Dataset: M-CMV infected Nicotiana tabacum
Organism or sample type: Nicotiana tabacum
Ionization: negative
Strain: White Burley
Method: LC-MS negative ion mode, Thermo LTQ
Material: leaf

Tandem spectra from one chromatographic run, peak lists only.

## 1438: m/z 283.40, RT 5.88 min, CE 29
161.07 -> 2, 196.92 -> 3, 198.05 -> 2, 207.10 -> 2, 238.10 -> 2, 263.99 -> 3, 265.18 -> 80, 266.30 -> 18, 267.02 -> 2, 283.27 -> 100

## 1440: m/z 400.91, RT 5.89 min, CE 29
283.32 -> 92, 311.20 -> 80, 327.37 -> 41, 338.56 -> 39, 356.57 -> 46, 357.30 -> 44, 370.45 -> 61, 371.46 -> 38, 373.43 -> 45, 383.32 -> 100

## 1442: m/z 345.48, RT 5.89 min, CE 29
313.28 -> 100, 314.25 -> 24, 331.21 -> 27, 332.27 -> 8

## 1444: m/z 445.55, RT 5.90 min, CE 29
190.99 -> 12, 295.29 -> 5, 313.31 -> 100, 314.31 -> 23, 331.36 -> 19, 332.36 -> 5, 415.32 -> 42, 416.32 -> 12, 427.50 -> 16, 428.45 -> 6

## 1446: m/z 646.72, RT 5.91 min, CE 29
365.39 -> 26, 366.38 -> 22, 367.41 -> 27, 390.52 -> 47, 392.55 -> 41, 614.73 -> 24, 616.69 -> 67, 617.70 -> 29, 627.73 -> 100, 628.70 -> 54

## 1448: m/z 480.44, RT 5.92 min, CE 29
409.32 -> 100, 410.40 -> 6, 421.39 -> 3, 424.31 -> 70, 425.36 -> 15, 437.37 -> 3

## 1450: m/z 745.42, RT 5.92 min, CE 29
249.11 -> 37, 277.25 -> 86, 279.21 -> 5, 485.24 -> 4, 507.39 -> 100, 508.37 -> 27, 509.38 -> 5, 513.09 -> 8, 655.57 -> 3, 743.77 -> 11

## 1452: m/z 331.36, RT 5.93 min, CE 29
313.22 -> 100, 314.23 -> 24, 331.25 -> 24

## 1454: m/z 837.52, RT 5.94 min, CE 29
559.44 -> 100, 560.40 -> 22, 577.40 -> 3

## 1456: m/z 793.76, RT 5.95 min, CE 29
225.08 -> 5, 537.36 -> 100, 538.33 -> 24, 539.32 -> 3, 555.30 -> 3, 700.75 -> 3, 701.77 -> 16, 702.73 -> 6

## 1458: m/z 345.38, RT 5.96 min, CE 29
313.22 -> 100, 314.25 -> 23, 331.27 -> 28, 332.27 -> 7

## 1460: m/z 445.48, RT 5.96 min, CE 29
191.05 -> 12, 295.21 -> 5, 313.22 -> 100, 314.18 -> 22, 331.27 -> 19, 332.30 -> 4, 415.47 -> 39, 416.41 -> 13, 427.36 -> 15, 428.41 -> 5
